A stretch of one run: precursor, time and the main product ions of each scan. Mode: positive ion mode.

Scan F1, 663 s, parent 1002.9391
88.079 / 1, 88.114 / 11, 100.113 / 1, 999.751 / 1, 1002.936 / 100

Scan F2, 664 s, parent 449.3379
59.063 / 37, 88.114 / 9, 89.112 / 5, 102.130 / 6, 343.017 / 4
354.948 / 5, 366.196 / 5, 449.338 / 100

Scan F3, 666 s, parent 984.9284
263.237 / 2, 573.486 / 2, 599.502 / 33, 601.517 / 49, 603.532 / 3
627.534 / 10, 629.550 / 9, 631.563 / 3, 633.577 / 2, 655.567 / 5
657.581 / 7, 659.596 / 10, 661.611 / 8, 683.595 / 6, 685.612 / 59
687.627 / 100, 689.644 / 7, 711.630 / 4, 899.796 / 3, 949.850 / 5
967.867 / 41, 981.746 / 3

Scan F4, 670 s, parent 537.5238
88.116 / 2, 102.126 / 3, 146.156 / 15, 282.060 / 6, 450.255 / 11
535.691 / 4, 537.522 / 100

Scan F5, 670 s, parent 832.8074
184.071 / 3, 257.248 / 2, 263.225 / 1, 263.247 / 1, 531.575 / 2
533.524 / 3, 535.547 / 60, 559.544 / 42, 559.587 / 2, 561.550 / 5
561.571 / 8, 649.507 / 6, 773.480 / 2, 773.512 / 3, 815.781 / 3
829.935 / 4, 832.811 / 100

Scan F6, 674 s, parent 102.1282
53.006 / 1, 57.075 / 1, 58.068 / 12, 59.901 / 1, 60.048 / 35
60.085 / 45, 61.067 / 1, 72.084 / 2, 74.099 / 8, 84.083 / 1
102.130 / 100

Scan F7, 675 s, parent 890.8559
575.503 / 11, 589.555 / 20, 591.570 / 14, 593.585 / 100, 603.532 / 6
603.566 / 1, 617.584 / 43, 619.598 / 5, 645.618 / 2, 808.581 / 1
873.824 / 7, 873.858 / 2, 873.904 / 2, 890.846 / 89

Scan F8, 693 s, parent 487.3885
88.114 / 100, 102.126 / 17, 135.083 / 27, 427.303 / 24

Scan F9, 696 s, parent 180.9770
61.066 / 40, 81.960 / 7, 93.069 / 19, 97.959 / 12, 98.978 / 66
105.036 / 14, 121.126 / 60, 122.980 / 52, 123.078 / 26, 139.091 / 37
139.928 / 19, 139.970 / 32, 140.002 / 21, 150.984 / 10, 180.978 / 100

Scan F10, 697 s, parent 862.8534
184.075 / 1, 265.252 / 1, 285.282 / 1, 505.497 / 1, 519.508 / 1
533.531 / 1, 535.547 / 5, 547.548 / 1, 561.564 / 21, 563.493 / 1
563.514 / 1, 563.577 / 59, 565.518 / 1, 565.556 / 1, 577.509 / 1
589.519 / 1, 589.592 / 34, 591.610 / 4, 721.479 / 1, 743.627 / 1
761.573 / 1, 780.550 / 1, 785.674 / 1, 827.716 / 1, 845.818 / 2
845.854 / 2, 862.860 / 100

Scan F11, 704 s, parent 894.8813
551.502 / 5, 565.554 / 3, 575.501 / 1, 579.534 / 8, 593.587 / 30
607.563 / 2, 621.618 / 100, 635.620 / 2, 649.647 / 5, 809.574 / 1
809.655 / 1, 829.671 / 1, 859.699 / 1, 877.858 / 12, 894.878 / 53

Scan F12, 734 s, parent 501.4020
88.113 / 26, 89.120 / 4, 102.129 / 20, 103.133 / 3, 111.091 / 2
271.155 / 3, 337.036 / 2, 369.051 / 3, 374.967 / 3, 375.968 / 7
381.181 / 3, 396.918 / 3, 413.272 / 13, 414.311 / 3, 416.284 / 3
418.213 / 5, 419.218 / 5, 421.185 / 3, 423.095 / 9, 441.096 / 11
441.233 / 2, 441.282 / 3, 441.342 / 9, 443.266 / 4, 460.260 / 4
483.312 / 2, 484.355 / 2, 501.407 / 100

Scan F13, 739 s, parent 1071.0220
547.475 / 4, 573.485 / 3, 575.501 / 13, 601.519 / 84, 771.723 / 94
773.737 / 100, 797.739 / 16, 799.754 / 7, 825.774 / 4, 1053.978 / 18

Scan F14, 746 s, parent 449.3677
59.063 / 100, 88.113 / 3, 102.129 / 4, 350.334 / 1, 366.195 / 1
366.251 / 1

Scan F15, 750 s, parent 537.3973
88.113 / 1, 147.066 / 1, 281.055 / 3, 282.050 / 3, 327.971 / 1
342.020 / 1, 416.042 / 1, 450.267 / 1, 459.202 / 1, 477.198 / 2
477.236 / 1, 504.109 / 1, 520.141 / 2, 537.395 / 100

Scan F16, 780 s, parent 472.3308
59.064 / 1, 88.114 / 9, 102.127 / 7, 121.062 / 2, 132.137 / 3
146.154 / 1, 165.093 / 1, 315.177 / 14, 323.987 / 2, 346.041 / 2
387.187 / 1, 411.984 / 2, 413.265 / 34, 414.272 / 42, 427.308 / 4
472.329 / 100

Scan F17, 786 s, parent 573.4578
59.064 / 100, 88.114 / 11, 102.128 / 4, 453.175 / 32, 513.233 / 10
513.274 / 19, 538.478 / 15, 538.500 / 10

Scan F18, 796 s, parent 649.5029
88.114 / 15, 562.403 / 100

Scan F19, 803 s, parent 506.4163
74.098 / 2, 88.114 / 34, 102.126 / 7, 116.145 / 100, 123.086 / 1
200.936 / 1, 253.086 / 2, 310.191 / 2, 339.158 / 4, 364.198 / 3
381.208 / 5, 405.220 / 4, 409.331 / 1, 421.845 / 3, 423.226 / 5
447.154 / 2, 471.237 / 5, 471.279 / 2, 488.252 / 2, 506.420 / 86

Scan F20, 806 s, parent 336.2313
80.952 / 18, 88.113 / 100, 89.116 / 11, 97.067 / 8, 100.116 / 4
102.128 / 4, 104.994 / 8, 107.967 / 31, 149.025 / 71, 150.025 / 20
150.034 / 12, 162.126 / 20, 165.925 / 5, 232.006 / 6, 250.902 / 29
250.910 / 13, 253.159 / 45, 253.205 / 6, 275.983 / 27, 277.957 / 7
319.170 / 11, 319.300 / 65

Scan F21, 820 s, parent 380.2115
60.084 / 1, 88.114 / 14, 98.977 / 1, 102.129 / 100, 133.987 / 1
195.121 / 4, 201.048 / 7, 251.049 / 3, 256.965 / 4, 259.941 / 28
259.975 / 3, 279.094 / 70, 285.946 / 3, 297.167 / 3, 297.192 / 4
301.872 / 6, 319.882 / 10, 319.899 / 1, 319.939 / 5, 320.000 / 5
320.015 / 1, 321.223 / 2, 339.154 / 2, 363.281 / 2

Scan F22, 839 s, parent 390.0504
80.951 / 18, 88.113 / 66, 107.967 / 31, 128.951 / 6, 149.024 / 6
263.020 / 4, 264.019 / 20, 264.033 / 12, 269.970 / 16, 271.947 / 21
276.897 / 37, 286.978 / 8, 294.912 / 26, 294.931 / 17, 329.865 / 100
329.923 / 18, 329.944 / 5, 329.960 / 16, 346.031 / 28, 348.980 / 40
355.075 / 9

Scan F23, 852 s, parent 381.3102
88.114 / 72, 102.129 / 100, 103.132 / 25, 216.958 / 17, 217.056 / 13
235.109 / 18, 238.092 / 16, 239.145 / 23, 251.052 / 17, 255.140 / 13
260.919 / 15, 260.965 / 87, 261.031 / 21, 261.078 / 15, 279.096 / 31
280.098 / 68, 280.178 / 19, 294.180 / 29, 296.112 / 14, 320.933 / 13
320.953 / 40, 321.002 / 24, 321.115 / 15, 321.214 / 17, 323.184 / 16
340.159 / 17, 363.004 / 21, 364.227 / 16

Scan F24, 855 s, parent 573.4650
59.063 / 16, 88.114 / 2, 413.259 / 2, 415.282 / 4, 453.181 / 7
556.426 / 1, 573.464 / 100

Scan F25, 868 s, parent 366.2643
84.082 / 1, 88.113 / 44, 201.047 / 12, 223.110 / 2, 279.094 / 100
296.912 / 1, 306.156 / 2, 324.190 / 2, 366.260 / 14

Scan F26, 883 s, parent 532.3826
55.022 / 3, 88.116 / 2, 89.007 / 2, 89.061 / 1, 115.020 / 4
133.085 / 1, 143.016 / 27, 161.029 / 4, 233.188 / 2, 277.221 / 2
321.243 / 2, 329.215 / 35, 347.215 / 1, 347.233 / 1, 403.229 / 4
413.268 / 1, 435.362 / 1, 514.962 / 1, 515.217 / 2, 515.260 / 1
515.357 / 13, 515.413 / 100, 532.385 / 46

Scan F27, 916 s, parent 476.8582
263.032 / 53, 295.191 / 21, 309.018 / 14, 345.088 / 30, 356.940 / 54
373.023 / 32, 380.877 / 16, 393.222 / 32, 398.858 / 24, 414.821 / 42
416.775 / 17, 416.845 / 8, 416.895 / 8, 416.971 / 100, 440.885 / 13
458.296 / 17, 458.892 / 87, 476.861 / 18

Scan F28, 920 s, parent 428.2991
60.080 / 2, 73.032 / 2, 88.114 / 72, 100.114 / 3, 102.129 / 100
116.146 / 1, 121.064 / 2, 165.090 / 3, 247.882 / 1, 271.158 / 14
282.958 / 2, 299.142 / 3, 299.156 / 3, 307.949 / 3, 323.951 / 3
327.081 / 1, 343.143 / 3, 343.228 / 2, 345.999 / 3, 367.928 / 2
367.953 / 7, 367.982 / 3, 411.271 / 5, 428.304 / 89

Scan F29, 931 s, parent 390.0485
88.114 / 50, 102.129 / 18, 107.967 / 33, 149.029 / 15, 225.976 / 9
247.936 / 13, 271.935 / 10, 271.952 / 23, 272.984 / 10, 276.894 / 37
276.913 / 10, 294.904 / 11, 294.919 / 27, 303.966 / 8, 304.909 / 8
304.953 / 10, 320.951 / 10, 329.865 / 100, 329.953 / 37, 330.092 / 18
330.255 / 8, 345.934 / 22, 348.987 / 11, 355.076 / 14, 355.250 / 8
355.273 / 11, 357.058 / 8, 373.318 / 36

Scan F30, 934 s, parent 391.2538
57.072 / 2, 71.088 / 3, 113.133 / 2, 121.029 / 2, 149.024 / 100
167.034 / 12, 261.149 / 2, 279.160 / 7

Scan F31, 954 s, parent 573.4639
59.063 / 16, 88.112 / 2, 413.261 / 1, 415.280 / 3, 453.166 / 1
453.194 / 3, 513.172 / 1, 513.222 / 1, 513.258 / 6, 573.466 / 100

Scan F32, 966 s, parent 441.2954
59.065 / 2, 88.114 / 16, 102.125 / 2, 201.007 / 1, 261.021 / 17
321.047 / 6, 321.201 / 3, 339.006 / 5, 354.211 / 2, 363.002 / 6
380.955 / 10, 380.973 / 8, 381.070 / 8, 383.311 / 4, 424.229 / 5
441.300 / 100

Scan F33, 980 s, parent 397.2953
59.064 / 2, 84.079 / 1, 88.114 / 11, 102.128 / 8, 128.955 / 1
155.033 / 8, 173.043 / 11, 216.954 / 2, 232.965 / 5, 256.963 / 6
258.936 / 7, 276.950 / 18, 277.011 / 1, 285.167 / 5, 292.983 / 1
293.059 / 1, 296.156 / 1, 296.215 / 2, 310.211 / 2, 336.920 / 1
336.971 / 29, 337.043 / 2, 337.097 / 4, 338.960 / 3, 338.970 / 10
339.156 / 8, 339.182 / 1, 397.291 / 100

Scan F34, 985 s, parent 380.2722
60.081 / 2, 84.081 / 1, 88.114 / 20, 98.978 / 2, 102.129 / 100
133.983 / 1, 143.154 / 1, 195.122 / 6, 201.047 / 13, 251.046 / 4
256.963 / 9, 259.939 / 48, 259.967 / 6, 260.956 / 2, 279.094 / 90
279.133 / 2, 285.946 / 3, 295.002 / 2, 297.193 / 3, 302.966 / 3
319.878 / 3, 319.912 / 3, 319.996 / 10, 320.018 / 2, 320.157 / 2
338.969 / 14, 345.188 / 4, 363.303 / 2

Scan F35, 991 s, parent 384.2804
73.030 / 12, 88.114 / 93, 102.131 / 38, 107.968 / 10, 193.088 / 50
209.132 / 14, 227.128 / 16, 239.138 / 9, 255.122 / 100, 263.927 / 10
279.969 / 22, 288.943 / 16, 297.187 / 12, 297.226 / 31, 311.181 / 25
323.919 / 17, 324.001 / 34, 324.054 / 19, 324.102 / 17, 324.229 / 15
342.202 / 15, 349.182 / 9, 365.961 / 11, 366.146 / 14, 366.332 / 14
367.272 / 45, 367.328 / 16, 367.371 / 9

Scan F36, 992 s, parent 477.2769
88.113 / 8, 263.014 / 17, 263.024 / 4, 263.057 / 3, 263.077 / 3
263.105 / 7, 269.007 / 3, 269.028 / 11, 296.956 / 7, 313.022 / 5
313.123 / 5, 345.028 / 5, 345.096 / 5, 347.995 / 5, 356.931 / 4
356.959 / 11, 357.035 / 5, 370.133 / 5, 372.934 / 8, 373.076 / 4
398.930 / 4, 398.983 / 8, 416.978 / 15, 417.010 / 12, 417.062 / 12
417.086 / 7, 460.285 / 6, 477.275 / 100

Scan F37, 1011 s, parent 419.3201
57.073 / 5, 59.063 / 4, 71.087 / 7, 71.095 / 1, 85.103 / 6
88.114 / 20, 89.117 / 6, 127.147 / 7, 149.023 / 72, 232.970 / 10
256.973 / 3, 257.003 / 9, 275.164 / 10, 293.171 / 5, 298.934 / 3
298.953 / 4, 314.969 / 16, 336.195 / 2, 336.246 / 4, 340.946 / 9
358.947 / 6, 358.961 / 2, 359.078 / 9, 419.316 / 100

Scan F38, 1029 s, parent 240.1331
73.028 / 1, 84.082 / 2, 85.041 / 28, 88.114 / 1, 98.971 / 1
101.947 / 1, 103.035 / 1, 114.034 / 2, 127.087 / 49, 139.086 / 1
139.115 / 2, 149.022 / 5, 153.103 / 3, 156.074 / 2, 157.136 / 1
157.977 / 4, 162.008 / 2, 164.080 / 1, 180.002 / 2, 180.978 / 31
195.122 / 1, 195.134 / 2, 198.089 / 7, 198.123 / 6, 198.160 / 2
198.947 / 3, 223.114 / 2, 240.134 / 100

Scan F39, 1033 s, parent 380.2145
84.083 / 4, 88.114 / 16, 98.978 / 6, 102.129 / 100, 143.156 / 3
195.122 / 8, 201.046 / 11, 214.954 / 4, 225.925 / 2, 234.895 / 2
251.048 / 11, 256.964 / 8, 259.940 / 57, 259.976 / 5, 260.960 / 4
279.094 / 82, 285.943 / 11, 297.192 / 4, 301.870 / 9, 301.891 / 2
302.965 / 2, 319.889 / 15, 319.934 / 2, 319.999 / 14, 338.968 / 13
339.149 / 4, 363.305 / 5, 380.219 / 96

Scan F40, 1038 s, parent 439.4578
84.081 / 3, 88.113 / 100, 102.130 / 17, 237.107 / 7, 249.112 / 3
251.132 / 3, 319.087 / 3, 319.192 / 5, 337.143 / 4, 338.170 / 11
338.204 / 11, 352.202 / 7, 352.217 / 6, 352.235 / 4, 352.357 / 19
356.222 / 3, 356.247 / 5, 357.150 / 5, 357.201 / 8, 379.137 / 6
379.162 / 6, 379.184 / 9, 379.232 / 4, 379.274 / 9, 381.214 / 6
398.296 / 8, 422.347 / 14, 439.464 / 65

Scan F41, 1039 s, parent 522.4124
84.079 / 1, 85.026 / 2, 86.098 / 7, 88.115 / 6, 97.031 / 2
102.127 / 3, 132.139 / 100, 145.048 / 2, 163.062 / 2, 190.084 / 1
325.115 / 11, 343.134 / 2, 352.200 / 2, 435.239 / 2, 435.274 / 2
435.301 / 3, 437.220 / 3, 462.127 / 3, 462.171 / 5, 462.227 / 2
464.256 / 2, 469.313 / 1, 481.222 / 1, 486.330 / 1, 505.190 / 2
505.298 / 2, 522.416 / 23

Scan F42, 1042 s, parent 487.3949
88.114 / 100, 89.116 / 6, 97.078 / 11, 102.129 / 15, 262.944 / 11
307.248 / 16, 329.240 / 6, 339.041 / 20, 339.054 / 8

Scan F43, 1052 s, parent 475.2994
88.114 / 6, 251.047 / 17, 256.965 / 13, 294.906 / 5, 295.198 / 20
307.108 / 14, 310.932 / 1, 355.208 / 6, 363.171 / 40, 392.219 / 11
414.958 / 6, 414.991 / 9, 415.014 / 6, 415.142 / 29, 415.268 / 12
419.224 / 6, 419.242 / 15, 430.974 / 1, 475.299 / 100

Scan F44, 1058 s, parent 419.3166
57.074 / 4, 59.062 / 8, 71.086 / 6, 85.104 / 8, 88.114 / 23
89.118 / 8, 121.028 / 1, 127.147 / 8, 149.024 / 72, 167.030 / 2
232.966 / 1, 238.870 / 4, 257.000 / 13, 275.162 / 15, 293.173 / 13
298.922 / 2, 298.975 / 2, 314.952 / 2, 314.966 / 12, 340.943 / 8
358.951 / 22, 358.993 / 9, 359.044 / 5, 359.072 / 3, 419.316 / 100

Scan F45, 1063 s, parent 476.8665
59.065 / 21, 88.114 / 25, 263.020 / 44, 345.097 / 100, 416.913 / 37
416.962 / 18, 416.979 / 92, 432.979 / 75

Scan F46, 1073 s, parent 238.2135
84.082 / 4, 88.114 / 100, 89.117 / 4, 102.130 / 1, 112.050 / 1
136.921 / 3, 137.039 / 1, 137.073 / 1, 154.061 / 1, 154.098 / 2
155.080 / 1, 155.118 / 1, 177.950 / 1, 196.109 / 4, 196.143 / 5
221.154 / 3, 238.214 / 27

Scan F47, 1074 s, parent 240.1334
59.051 / 2, 59.062 / 2, 73.032 / 6, 84.079 / 3, 85.041 / 21
88.110 / 4, 88.121 / 6, 97.084 / 2, 102.092 / 2, 102.127 / 3
111.055 / 4, 127.050 / 3, 127.086 / 60, 128.048 / 4, 139.081 / 2
149.027 / 11, 155.110 / 2, 156.082 / 2, 164.072 / 3, 195.121 / 12
198.087 / 5, 198.120 / 13, 198.160 / 3, 223.104 / 5, 223.118 / 8
223.154 / 7, 223.171 / 4, 240.136 / 100

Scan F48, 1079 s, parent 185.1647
58.068 / 9, 82.999 / 18, 84.002 / 4, 84.076 / 4, 85.078 / 11
100.109 / 18, 101.109 / 4, 102.009 / 18, 120.999 / 4, 125.026 / 9
126.085 / 13, 144.056 / 12, 185.161 / 100

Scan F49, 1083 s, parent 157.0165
54.987 / 24, 55.002 / 3, 56.969 / 9, 57.047 / 5, 57.054 / 5
69.073 / 4, 71.954 / 20, 72.078 / 8, 73.043 / 8, 73.078 / 6
84.083 / 11, 97.000 / 9, 97.064 / 12, 98.057 / 2, 98.977 / 100
99.010 / 14, 99.097 / 14, 100.098 / 9, 111.058 / 12, 114.947 / 8
115.088 / 3, 157.019 / 21

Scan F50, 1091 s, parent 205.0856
58.069 / 6, 83.004 / 7, 83.999 / 4, 84.997 / 81, 87.042 / 5
102.005 / 7, 102.968 / 4, 103.006 / 56, 103.976 / 16, 118.086 / 76
127.960 / 36, 128.955 / 11, 145.008 / 6, 145.016 / 32, 145.055 / 100
148.108 / 3, 160.954 / 6, 163.059 / 22, 163.963 / 3, 163.969 / 19
163.984 / 6, 164.028 / 9, 169.969 / 27, 170.088 / 3, 170.976 / 13
187.077 / 3, 187.990 / 10, 188.004 / 7

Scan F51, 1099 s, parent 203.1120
82.999 / 100, 83.998 / 6, 98.979 / 4, 101.008 / 97, 101.033 / 2
101.951 / 10, 101.976 / 7, 102.010 / 2, 111.006 / 3, 143.017 / 22
143.033 / 6, 143.057 / 84, 161.029 / 7, 161.062 / 7, 185.099 / 3
186.110 / 3, 203.112 / 46

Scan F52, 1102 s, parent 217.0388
54.989 / 8, 54.997 / 3, 71.954 / 4, 74.936 / 2, 98.977 / 100
98.997 / 3, 99.015 / 4, 112.917 / 1, 114.919 / 9, 115.967 / 1
118.085 / 9, 128.063 / 1, 138.968 / 2, 155.073 / 1, 156.983 / 7
157.017 / 62, 157.089 / 1, 158.013 / 7, 159.000 / 7, 159.032 / 8
173.081 / 3, 175.110 / 3, 175.998 / 2, 201.132 / 3, 217.037 / 3

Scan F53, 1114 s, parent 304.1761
88.114 / 10, 98.977 / 11, 99.013 / 4, 104.992 / 4, 111.117 / 4
113.061 / 100, 130.934 / 1, 140.002 / 3, 140.040 / 8, 157.055 / 5
158.965 / 5, 159.034 / 6, 159.070 / 5, 175.017 / 15, 183.957 / 4
184.083 / 3, 199.168 / 4, 201.010 / 6, 202.973 / 7, 203.040 / 3
218.953 / 6, 231.084 / 4, 244.048 / 3, 262.982 / 29, 287.155 / 26
304.179 / 94

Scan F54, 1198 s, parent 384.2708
57.075 / 3, 59.061 / 5, 73.031 / 14, 88.115 / 35, 100.111 / 6
102.130 / 14, 130.933 / 22, 157.910 / 20, 165.093 / 6, 172.944 / 3
172.978 / 8, 174.919 / 9, 175.917 / 100, 217.966 / 91, 227.127 / 49
235.976 / 30, 255.123 / 81, 260.895 / 7, 279.968 / 22, 288.936 / 42
297.224 / 22, 322.017 / 12, 323.953 / 43, 323.994 / 50, 340.013 / 8
367.269 / 25

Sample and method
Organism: Mus musculus
Study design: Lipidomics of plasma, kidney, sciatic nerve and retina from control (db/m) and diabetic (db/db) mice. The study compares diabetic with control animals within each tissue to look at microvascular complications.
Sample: enos background: +/+; material: plasma; genotype: db/m; health: control
Dataset: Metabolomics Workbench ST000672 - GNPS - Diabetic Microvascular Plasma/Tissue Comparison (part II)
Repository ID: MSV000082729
